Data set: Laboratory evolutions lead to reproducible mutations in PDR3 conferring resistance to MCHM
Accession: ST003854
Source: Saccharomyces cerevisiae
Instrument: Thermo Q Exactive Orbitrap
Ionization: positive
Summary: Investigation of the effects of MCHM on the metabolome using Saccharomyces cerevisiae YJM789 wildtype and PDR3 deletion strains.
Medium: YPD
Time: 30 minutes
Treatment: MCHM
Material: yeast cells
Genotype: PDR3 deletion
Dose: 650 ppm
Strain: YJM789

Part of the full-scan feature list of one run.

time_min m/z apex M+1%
2.82 202.119 3.3e5 -
2.82 187.072 2.8e5 -
2.83 329.182 2.5e6 38
2.83 188.613 9.9e5 -
2.83 393.211 9.4e5 -
2.83 194.601 9.2e5 -
2.83 171.082 8.7e5 -
2.83 352.664 8.6e5 -
2.83 359.171 6.2e5 -
2.83 534.260 5.1e5 -
2.83 428.730 5.1e5 -
2.83 203.103 4.9e5 -
2.83 295.630 4.8e5 -
2.83 228.596 4.5e5 -
2.83 376.219 3.9e5 -
2.83 320.177 3.4e5 -
2.85 356.691 2.4e6 33
2.85 129.103 1.9e6 -
2.85 549.776 1.6e6 45
2.85 131.579 1.6e6 -
2.85 158.087 1.5e6 -
2.85 138.066 1.5e6 -
2.85 305.182 1.5e6 -
2.85 262.151 1.2e6 -
2.85 187.606 1.0e6 -
2.85 209.606 1.0e6 -
2.85 189.106 9.6e5 -
2.85 253.117 9.2e5 -
2.85 186.124 8.9e5 -
2.85 387.691 8.9e5 43
2.85 718.345 8.7e5 -
2.85 266.161 8.3e5 -
2.85 231.122 6.6e5 -
2.85 586.270 6.2e5 59
2.85 194.614 5.7e5 -
2.85 166.600 4.6e5 -
2.85 570.271 4.5e5 -
2.85 223.616 2.4e5 -
2.86 160.085 2.2e6 -
2.86 248.137 1.9e6 -
2.86 439.728 1.6e6 46
2.86 521.763 1.4e6 50
2.86 629.800 9.6e5 61
2.86 90.008 9.3e5 -
2.86 145.085 8.6e5 -
2.86 289.162 7.4e5 -
2.86 260.112 7.3e5 -
2.86 319.162 6.2e5 -
2.86 202.598 6.2e5 -
2.86 393.194 4.9e5 -
2.86 274.127 4.9e5 -
2.86 542.294 4.5e5 -
2.86 134.086 4.1e5 -
2.86 195.609 3.1e5 -
2.86 405.211 2.9e5 -
2.87 271.651 2.8e6 -
2.87 343.677 2.2e6 30
2.87 301.649 1.8e6 33
2.87 416.196 1.3e6 46
2.87 473.716 1.2e6 46
2.87 123.056 1.2e6 -
2.87 195.603 1.1e6 -
2.87 246.109 6.5e5 -
2.87 118.078 5.7e5 -
2.87 323.164 5.7e5 -
2.87 175.108 5.2e5 -
2.87 415.206 5.1e5 -
2.87 272.021 4.9e5 -
2.87 450.713 4.7e5 -
2.87 324.651 4.3e5 -
2.89 131.082 2.6e6 -
2.89 261.156 2.4e6 -
2.89 81.521 2.3e6 -
2.89 532.268 1.9e6 62
2.89 524.763 1.4e6 53
2.89 110.016 1.4e6 -
2.89 262.123 1.3e6 -
2.89 473.218 8.1e5 -
2.89 448.214 7.2e5 -
2.89 230.612 6.0e5 -
2.89 302.789 5.2e5 -
2.89 574.284 5.0e5 -
2.89 513.747 4.6e5 -
2.89 359.522 4.2e5 -
2.89 562.263 3.8e5 -
2.89 292.534 3.7e5 -
2.89 110.015 3.7e5 -
2.89 230.132 3.2e5 -
2.89 163.991 2.8e5 -
2.90 68.994 1.9e6 -
2.90 110.016 1.5e6 -
2.90 396.162 1.5e6 -
2.90 146.087 1.4e6 -
2.90 109.525 1.2e6 -
2.90 527.880 1.1e6 72
2.90 396.412 1.0e6 -
2.90 419.214 1.0e6 -
2.90 340.472 8.8e5 -
2.90 201.603 8.7e5 -
2.90 434.200 7.8e5 -
2.90 344.667 7.6e5 63
2.90 112.520 7.6e5 -
2.90 380.683 7.4e5 -
2.90 252.127 6.7e5 -
2.90 280.638 5.5e5 -
2.90 420.209 5.3e5 -
2.90 588.275 5.3e5 -
2.90 223.124 5.0e5 -
2.90 523.724 4.4e5 -
2.90 321.601 3.8e5 -
2.90 279.778 3.5e5 -
2.91 110.521 2.8e6 -
2.91 369.693 1.9e6 29
2.91 498.742 1.7e6 67
2.91 110.016 1.7e6 -
2.91 464.231 1.4e6 40
2.91 447.725 1.2e6 -
2.91 437.699 1.2e6 38
2.91 97.515 1.1e6 -
2.91 451.712 7.7e5 -
2.91 99.013 6.4e5 -
2.91 291.167 5.5e5 -
2.91 256.159 4.7e5 -
2.91 239.119 3.3e5 -
2.91 90.006 2.6e5 -
2.93 99.014 1.7e6 -
2.93 266.628 1.6e6 -
2.93 347.399 1.6e6 -
2.93 462.863 1.3e6 61
2.93 365.672 1.2e6 45
2.93 347.650 9.1e5 -
2.93 458.704 7.5e5 34
2.93 383.486 6.9e5 -
2.93 181.606 4.9e5 -
2.93 349.172 4.3e5 -
2.93 117.028 4.0e5 -
2.93 266.640 3.8e5 -
2.93 182.977 3.1e5 -
2.93 72.938 2.9e5 -
2.93 234.132 2.4e5 -
2.93 203.601 2.2e5 -
2.94 175.090 2.6e6 12
2.94 589.795 2.4e6 62
2.94 279.648 1.1e6 -
2.94 512.247 7.2e5 -
2.94 335.157 7.2e5 -
2.94 188.595 5.3e5 -
2.94 415.705 4.5e5 -
2.94 431.189 4.3e5 -
2.94 635.806 4.1e5 -
2.94 314.159 3.0e5 -
2.94 309.131 2.9e5 -
2.94 154.984 2.9e5 -
2.94 206.477 2.5e5 -
2.94 65.061 1.7e5 -
2.95 383.696 2.7e6 33
2.95 327.141 2.2e6 -
2.95 68.994 2.2e6 -
2.95 718.825 1.6e6 74
2.95 90.009 1.5e6 -
2.95 329.164 1.4e6 33
2.95 88.510 1.4e6 -
2.95 404.670 1.3e6 34
2.95 308.159 8.5e5 -
2.95 400.201 7.1e5 -
2.95 129.536 6.4e5 -
2.95 373.396 5.5e5 -
2.95 523.232 4.7e5 -
2.95 214.779 4.0e5 -
2.95 536.750 3.4e5 -
2.95 321.664 3.2e5 -
2.95 182.978 3.2e5 -
2.95 154.985 2.6e5 -
2.95 145.050 2.3e5 -
2.95 465.712 1.9e5 -
2.95 154.486 1.8e5 -
2.95 253.963 1.6e5 -
2.95 61.049 1.6e5 -
2.95 232.962 1.5e5 -
2.97 558.750 2.3e6 47
2.97 110.017 1.7e6 -
2.97 504.250 1.6e6 53
2.97 378.188 1.5e6 31
2.97 347.157 1.1e6 -
2.97 497.525 1.0e6 70
2.97 61.042 4.3e5 -
2.97 282.911 3.8e5 -
2.97 110.004 3.4e5 -
2.97 429.720 3.3e5 -
2.97 316.156 3.3e5 -
2.97 194.022 2.9e5 -
2.97 155.987 2.6e5 -
2.97 159.009 2.4e5 -
2.97 184.990 2.2e5 -
2.97 522.734 1.8e5 -
2.97 355.983 1.6e5 -
2.97 341.266 1.4e5 -
2.98 234.957 2.1e6 -
2.98 138.495 1.5e6 -
2.98 365.180 1.4e6 -
